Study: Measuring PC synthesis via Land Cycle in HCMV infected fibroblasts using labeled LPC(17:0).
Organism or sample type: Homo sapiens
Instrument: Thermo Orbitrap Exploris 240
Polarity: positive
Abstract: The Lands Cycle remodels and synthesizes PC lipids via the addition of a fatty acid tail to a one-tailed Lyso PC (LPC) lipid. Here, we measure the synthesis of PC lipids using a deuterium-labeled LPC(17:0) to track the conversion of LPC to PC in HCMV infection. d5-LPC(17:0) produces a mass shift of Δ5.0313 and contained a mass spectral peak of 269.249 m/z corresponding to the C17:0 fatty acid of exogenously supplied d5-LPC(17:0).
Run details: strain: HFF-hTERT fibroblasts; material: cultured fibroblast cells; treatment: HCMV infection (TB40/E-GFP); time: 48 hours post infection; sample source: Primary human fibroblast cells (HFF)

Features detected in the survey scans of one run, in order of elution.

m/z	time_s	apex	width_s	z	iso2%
897.7208	722	3.6e4	7	-	-
408.2381	722	2.9e4	7	-	-
480.3958	722	2.8e4	5	-	-
536.3370	722	2.6e4	6	-	-
947.7287	723	4.2e4	7	-	-
462.2656	723	3.7e4	40	-	-
675.5083	723	3.0e4	13	-	-
512.3370	723	2.7e4	8	-	-
462.1466	723	4.0e4	50	-	-
763.2187	723	3.2e4	25	-	-
443.2987	723	2.6e4	8	-	-
565.4348	724	3.8e4	16	-	-
486.3020	724	3.4e4	15	-	-
579.2718	724	3.0e4	6	-	-
439.4622	724	4.0e4	52	-	-
631.4820	724	3.9e4	25	-	-
665.4602	724	3.6e4	28	-	-
613.5151	724	3.3e4	4	-	-
681.4838	724	2.6e4	6	-	-
489.2027	724	2.5e4	6	-	-
1646.4493	725	5.0e4	4	1	-
415.2725	725	3.8e4	46	-	-
413.1933	725	3.2e4	20	-	-
909.2585	725	2.8e4	6	-	-
200.2008	725	2.6e4	9	-	-
288.2897	725	2.5e4	4	-	-
678.3636	726	4.5e4	6	-	-
1651.4456	726	4.5e4	3	-	-
518.4494	726	3.4e4	35	-	-
503.4137	727	4.5e4	70	-	-
446.2900	727	3.5e4	20	-	-
756.6988	727	2.9e4	14	-	-
341.1748	727	2.8e4	11	-	-
514.3524	727	2.7e4	14	-	-
973.7445	728	4.7e4	6	-	-
349.2590	728	3.6e4	31	-	-
611.4135	728	3.5e4	86	-	-
915.8205	728	4.9e4	4	-	-
390.2276	728	3.3e4	20	-	-
579.4021	728	2.9e4	33	-	-
429.1456	729	5.9e4	42	-	-
503.1075	729	4.2e4	83	-	-
839.7892	729	3.6e4	9	-	-
281.0511	729	2.8e4	8	-	-
556.4419	729	2.6e4	18	-	-
867.7416	729	4.6e4	9	1	-
665.3085	729	3.9e4	46	-	-
974.7479	729	3.5e4	8	-	-
908.7672	730	6.3e4	8	-	-
484.1554	730	3.8e4	38	-	-
509.2120	730	3.7e4	26	-	-
707.3556	730	2.7e4	9	-	-
663.6116	731	4.8e4	11	-	-
470.2230	731	3.4e4	18	-	-
768.7076	731	3.4e4	49	-	-
420.2188	731	3.3e4	7	-	-
473.1524	731	3.0e4	6	-	-
280.1624	731	2.8e4	25	-	-
867.8205	731	4.7e4	8	-	-
762.4577	731	3.3e4	18	-	-
226.9516	732	3.3e4	30	-	-
396.3474	732	2.9e4	8	-	-
449.1547	732	2.6e4	15	-	-
512.4153	732	2.5e4	10	-	-
660.3530	733	3.9e4	74	-	-
766.5810	733	3.4e4	9	-	-
305.2686	733	3.2e4	6	-	-
751.5616	733	2.8e4	4	-	-
482.4051	733	3.5e4	16	-	-
372.3472	733	2.5e4	9	-	-
665.5693	734	2.8e4	15	-	-
430.9137	734	2.6e4	4	-	-
1010.9106	735	6.3e4	9	-	-
931.7732	735	3.7e4	11	-	-
893.7570	735	2.7e4	7	-	-
614.1812	735	2.4e4	8	-	-
429.2404	735	2.4e4	4	-	-
536.3372	736	3.5e4	12	-	-
752.4013	736	2.5e4	3	-	-
907.8513	737	5.5e4	10	-	-
378.2181	737	2.7e4	9	-	-
675.5084	737	2.4e4	8	-	-
407.1637	738	2.5e4	18	-	-
439.4622	739	4.3e4	11	-	-
548.3940	739	3.4e4	9	-	-
661.6167	739	3.0e4	22	-	-
231.0062	739	2.9e4	22	-	-
276.1959	739	2.8e4	14	-	-
763.2179	739	2.5e4	8	-	-
1721.4666	740	6.1e4	4	1	98
438.2755	740	3.3e4	28	-	-
1720.4658	740	3.2e4	4	-	-
614.4835	740	2.5e4	6	-	-
665.3081	741	3.9e4	4	-	-
565.4347	741	3.2e4	11	-	-
915.8199	741	2.7e4	6	-	-
756.6988	741	3.2e4	5	-	-
472.4361	741	3.2e4	49	-	-
955.8517	741	3.2e4	6	-	-
445.1196	741	3.0e4	8	-	-
908.2584	742	4.2e4	71	-	-
532.4479	742	4.0e4	28	-	-
603.5350	742	3.6e4	7	-	-
200.2009	742	3.0e4	15	-	-
462.2656	743	4.7e4	9	-	-
447.1560	743	4.6e4	16	-	-
577.5193	743	4.5e4	12	-	-
594.3597	743	3.6e4	25	-	-
382.3163	743	3.3e4	9	-	-
465.3768	743	2.9e4	16	-	-
752.4014	743	2.4e4	3	-	-
430.2587	743	5.4e4	5	-	-
768.7077	743	4.7e4	9	-	-
486.3022	743	4.4e4	25	-	-
535.1526	743	4.2e4	9	-	-
964.9085	743	3.9e4	6	-	-
449.2728	743	3.9e4	21	-	-
796.7388	743	3.6e4	6	-	-
420.2466	743	3.1e4	17	-	-
645.5769	743	3.1e4	5	-	-
402.2084	743	2.9e4	13	-	-
378.2183	744	2.9e4	6	-	-
556.4418	744	2.7e4	11	-	-
359.0285	745	2.6e4	13	-	-
702.4000	745	4.2e4	108	-	-
773.2753	745	2.5e4	6	-	-
420.2189	746	4.0e4	26	-	-
499.4034	746	2.8e4	4	-	-
288.2897	746	2.5e4	4	-	-
349.2949	747	3.9e4	97	-	-
975.7604	747	6.2e4	6	1	-
360.3238	747	3.7e4	37	-	-
341.3049	747	3.6e4	7	-	-
496.4205	747	3.5e4	6	-	-
871.7592	747	3.5e4	13	-	-
665.5695	747	3.4e4	30	-	-
579.2717	747	2.9e4	18	-	-
675.5085	747	2.7e4	18	-	-
364.1601	747	2.5e4	4	-	-
603.5342	748	4.5e4	6	-	-
394.1781	748	4.4e4	28	-	-
461.2892	748	3.1e4	6	-	-
430.9138	748	2.9e4	12	-	-
613.5150	748	2.7e4	4	-	-
486.2758	748	2.5e4	5	-	-
302.3054	748	3.5e4	94	-	-
661.4925	748	3.3e4	19	-	-
751.5622	749	4.6e4	24	-	-
426.3426	749	4.1e4	7	-	-
396.3474	749	3.8e4	11	-	-
443.2986	749	3.8e4	21	-	-
454.2280	749	3.4e4	29	-	-
366.3214	749	3.4e4	21	-	-
660.5920	749	3.4e4	8	-	-
493.2582	749	3.0e4	7	-	-
630.5578	749	2.9e4	11	-	-
862.7842	749	2.8e4	9	-	-
1339.0998	749	2.7e4	4	-	-
590.5358	749	2.6e4	20	-	-
371.3064	749	2.6e4	9	-	-
719.5346	749	2.5e4	4	-	-
413.1931	750	3.9e4	23	-	-
449.1546	750	3.2e4	61	-	-
661.6171	750	2.7e4	28	-	-
473.1525	750	3.2e4	6	-	-
554.3476	752	4.7e4	30	-	-
480.3226	752	3.1e4	6	-	-
607.4336	752	2.4e4	11	-	-
934.7923	752	4.1e4	8	-	-
359.0286	752	3.1e4	5	-	-
457.1362	752	3.0e4	13	-	-
579.2718	752	2.8e4	12	-	-
773.2747	753	3.0e4	8	-	-
217.1071	753	2.8e4	15	-	-
998.9111	753	4.4e4	7	-	-
665.4608	753	3.3e4	6	-	-
518.4492	753	3.1e4	4	-	-
410.1657	753	2.7e4	9	-	-
631.4822	753	2.5e4	4	-	-
288.2897	753	2.5e4	4	-	-
973.7258	754	4.8e4	18	-	-
565.4346	754	3.6e4	15	-	-
726.3693	754	2.5e4	11	-	-
394.3465	754	2.4e4	5	-	-
449.2728	755	3.1e4	51	-	-
705.5187	755	2.5e4	8	-	-
467.2210	755	5.3e4	8	-	-
438.3788	755	3.4e4	35	-	-
969.8670	755	3.2e4	37	-	-
372.3473	755	3.2e4	8	-	-
436.2333	756	3.4e4	26	-	-
931.8479	756	3.0e4	9	-	-
509.4561	756	3.0e4	16	-	-
364.1601	756	2.8e4	8	-	-
769.6733	756	2.4e4	4	-	-
894.8480	757	5.5e4	7	1	-
741.6797	757	3.4e4	32	-	-
446.2901	757	3.3e4	52	-	-
532.2752	757	3.2e4	22	-	-
1014.9346	757	4.6e4	10	-	-
